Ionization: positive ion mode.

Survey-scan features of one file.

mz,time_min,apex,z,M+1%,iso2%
550.527,14.79,1.8e1,-,-,-
492.451,14.79,1.6e1,-,-,-
478.438,14.79,1.2e1,-,-,-
256.922,14.79,1.1e1,-,-,-
522.499,14.80,2.1e1,-,-,-
526.539,14.80,1.4e1,-,-,-
539.187,14.81,2.9e1,-,-,-
564.553,14.81,2.4e1,-,-,-
676.672,14.81,1.4e1,-,-,-
110.018,14.82,2.4e1,-,-,-
538.536,14.82,1.9e1,-,-,-
642.600,14.82,1.1e1,-,-,-
140.963,14.82,9.2e0,-,-,-
241.883,14.82,2.5e1,-,-,-
311.258,14.82,1.8e1,-,-,-
666.687,14.82,1.2e1,-,-,-
779.517,14.82,1.0e1,-,-,-
453.780,14.83,2.4e1,-,-,-
369.257,14.83,1.6e1,-,-,-
138.978,14.83,1.2e1,-,-,-
650.673,14.83,1.1e1,-,-,-
594.603,14.84,2.2e1,-,-,-
512.514,14.84,1.4e1,-,-,-
466.446,14.84,1.1e1,-,-,-
606.600,14.85,2.3e1,-,-,-
223.987,14.85,2.3e1,-,-,-
594.590,14.85,2.2e1,-,-,-
521.499,14.85,1.0e1,-,-,-
516.456,14.85,1.0e1,-,-,-
563.534,14.85,9.1e0,-,-,-
186.981,14.86,3.8e1,-,-,-
165.993,14.86,2.5e1,-,-,-
548.523,14.86,2.1e1,-,-,-
558.509,14.86,9.9e0,-,-,-
186.987,14.87,3.8e1,-,-,-
634.623,14.87,2.3e1,-,-,-
562.537,14.87,2.3e1,-,-,-
498.506,14.87,1.3e1,-,-,-
566.563,14.87,2.3e1,-,-,-
256.914,14.87,2.2e1,-,-,-
550.539,14.87,1.8e1,-,-,-
101.963,14.87,1.0e1,-,-,-
588.555,14.88,1.6e1,-,-,-
605.592,14.88,1.1e1,-,-,-
245.881,14.89,4.5e1,-,-,-
622.625,14.89,1.9e1,-,-,-
551.527,14.89,1.2e1,-,-,-
619.585,14.89,9.1e0,-,-,-
578.567,14.90,2.5e1,-,-,-
112.960,14.90,1.2e1,-,-,-
182.966,14.91,4.5e1,-,-,-
552.550,14.91,2.9e1,-,-,-
468.460,14.91,1.8e1,-,-,-
156.991,14.91,1.8e1,-,-,-
630.596,14.91,1.3e1,-,-,-
541.564,14.91,1.1e1,-,-,-
600.533,14.92,1.3e1,-,-,-
504.470,14.92,1.0e1,-,-,-
241.890,14.93,2.8e1,-,-,-
634.638,14.93,2.2e1,-,-,-
506.463,14.93,1.9e1,-,-,-
158.964,14.93,1.6e1,-,-,-
313.907,14.93,1.5e1,-,-,-
538.527,14.93,2.4e1,-,-,-
658.636,14.93,1.5e1,-,-,-
496.485,14.94,3.0e1,1,44,-
610.633,14.94,2.0e1,-,-,-
691.458,14.94,2.0e1,-,-,-
110.017,14.94,2.0e1,-,-,-
595.603,14.94,1.9e1,-,-,-
621.624,14.94,1.6e1,-,-,-
448.252,14.94,1.2e1,-,-,-
146.978,14.94,1.0e1,-,-,-
647.634,14.94,1.0e1,-,-,-
536.514,14.95,2.9e1,-,-,-
618.601,14.95,2.4e1,-,-,-
508.482,14.95,2.3e1,-,-,-
568.575,14.95,2.0e1,-,-,-
588.552,14.95,1.6e1,-,-,-
506.255,14.95,1.3e1,-,-,-
546.504,14.96,1.9e1,-,-,-
677.659,14.96,1.2e1,-,-,-
112.084,14.96,1.1e1,-,-,-
456.449,14.96,9.1e0,-,-,-
142.989,14.97,3.9e1,-,-,-
578.554,14.97,2.6e1,-,-,-
541.201,14.97,1.4e1,-,-,-
619.597,14.97,1.1e1,-,-,-
165.991,14.98,4.2e1,-,-,-
256.920,14.98,3.0e1,-,-,-
482.469,14.98,2.3e1,-,-,-
564.545,14.98,2.6e1,-,-,-
562.535,14.98,2.4e1,-,-,-
534.500,14.98,2.2e1,-,-,-
551.551,14.98,1.8e1,-,-,-
273.169,14.98,1.5e1,-,-,-
438.397,14.98,1.0e1,-,-,-
101.071,14.99,3.3e1,-,-,-
494.473,14.99,2.7e1,-,-,-
578.567,14.99,2.4e1,-,-,-
124.965,14.99,1.6e1,-,-,-
637.648,14.99,1.4e1,-,-,-
623.618,14.99,1.1e1,-,-,-
454.438,14.99,1.0e1,-,-,-
576.546,15.00,2.7e1,-,-,-
614.560,15.00,1.3e1,-,-,-
188.986,15.00,1.2e1,-,-,-
673.641,15.00,1.0e1,-,-,-
241.886,15.01,3.0e1,-,-,-
566.560,15.01,2.9e1,-,-,-
660.654,15.01,2.9e1,-,-,-
496.491,15.01,2.8e1,-,-,-
606.598,15.01,2.6e1,-,-,-
565.558,15.01,1.1e1,-,-,-
779.490,15.01,1.0e1,-,-,-
554.567,15.02,2.2e1,-,-,-
549.528,15.02,1.6e1,-,-,-
700.683,15.02,1.2e1,-,-,-
141.960,15.03,4.2e1,-,-,-
245.879,15.03,4.1e1,-,-,-
522.506,15.03,3.5e1,-,-,-
540.552,15.03,2.8e1,-,-,-
338.345,15.03,1.5e1,-,-,-
470.469,15.03,1.1e1,-,-,-
302.897,15.03,1.0e1,-,-,-
142.992,15.04,5.1e1,-,-,-
468.457,15.04,1.7e1,-,-,-
638.668,15.04,1.6e1,-,-,-
715.206,15.04,1.5e1,-,-,-
589.544,15.04,1.5e1,-,-,-
666.680,15.04,1.2e1,-,-,-
478.443,15.04,1.2e1,-,-,-
102.126,15.04,1.2e1,-,-,-
103.960,15.04,1.1e1,-,-,-
102.508,15.04,1.1e1,-,-,-
639.649,15.04,1.0e1,-,-,-
223.993,15.04,4.3e1,-,-,-
580.583,15.04,3.6e1,-,-,-
604.589,15.04,2.6e1,-,-,-
630.605,15.04,2.2e1,-,-,-
652.660,15.04,1.8e1,-,-,-
112.090,15.04,1.3e1,-,-,-
494.806,15.05,2.3e1,-,-,-
609.621,15.05,2.1e1,-,-,-
596.604,15.05,2.1e1,-,-,-
512.523,15.05,1.7e1,-,-,-
551.519,15.05,1.5e1,-,-,-
539.536,15.05,1.1e1,-,-,-
658.623,15.06,1.7e1,-,-,-
676.675,15.06,1.4e1,-,-,-
112.964,15.06,1.3e1,-,-,-
101.965,15.06,1.3e1,-,-,-
507.476,15.06,1.0e1,-,-,-
555.570,15.06,9.1e0,-,-,-
564.555,15.07,2.8e1,-,-,-
482.472,15.07,2.6e1,-,-,-
662.660,15.07,1.9e1,-,-,-
678.697,15.07,1.4e1,-,-,-
241.886,15.08,3.4e1,-,-,-
538.535,15.08,3.3e1,-,-,-
509.498,15.08,1.2e1,-,-,-
376.329,15.08,1.0e1,-,-,-
524.515,15.09,2.9e1,-,-,-
520.488,15.09,2.6e1,-,-,-
572.519,15.09,1.9e1,-,-,-
498.503,15.09,1.9e1,-,-,-
137.969,15.09,1.8e1,-,-,-
140.960,15.09,1.8e1,-,-,-
633.604,15.09,1.1e1,-,-,-
250.864,15.09,1.1e1,-,-,-
641.584,15.09,1.0e1,-,-,-
273.163,15.09,1.7e1,-,-,-
619.598,15.09,1.5e1,-,-,-
603.575,15.09,1.4e1,-,-,-
927.230,15.09,1.4e1,-,-,-
172.990,15.09,1.4e1,-,-,-
528.542,15.09,1.1e1,-,-,-
284.916,15.10,4.1e1,-,-,-
582.585,15.10,2.6e1,-,-,-
658.632,15.10,1.5e1,-,-,-
101.010,15.11,4.2e1,-,-,-
114.016,15.11,2.9e1,-,-,-
604.576,15.11,2.6e1,-,-,-
666.693,15.11,1.4e1,-,-,-
311.254,15.11,9.8e0,-,-,-
550.532,15.12,4.0e1,-,-,-
510.491,15.12,3.1e1,-,-,-
286.908,15.12,2.9e1,-,-,-
648.637,15.12,2.9e1,-,-,-
642.602,15.12,1.7e1,-,-,-
102.129,15.12,1.3e1,-,-,-
583.611,15.12,1.3e1,-,-,-
535.504,15.12,1.2e1,-,-,-
716.712,15.12,1.0e1,-,-,-
256.919,15.13,2.7e1,-,-,-
512.516,15.13,2.4e1,-,-,-
480.461,15.13,1.8e1,-,-,-
313.909,15.13,1.8e1,-,-,-
549.513,15.13,1.6e1,-,-,-
684.639,15.13,9.1e0,-,-,-
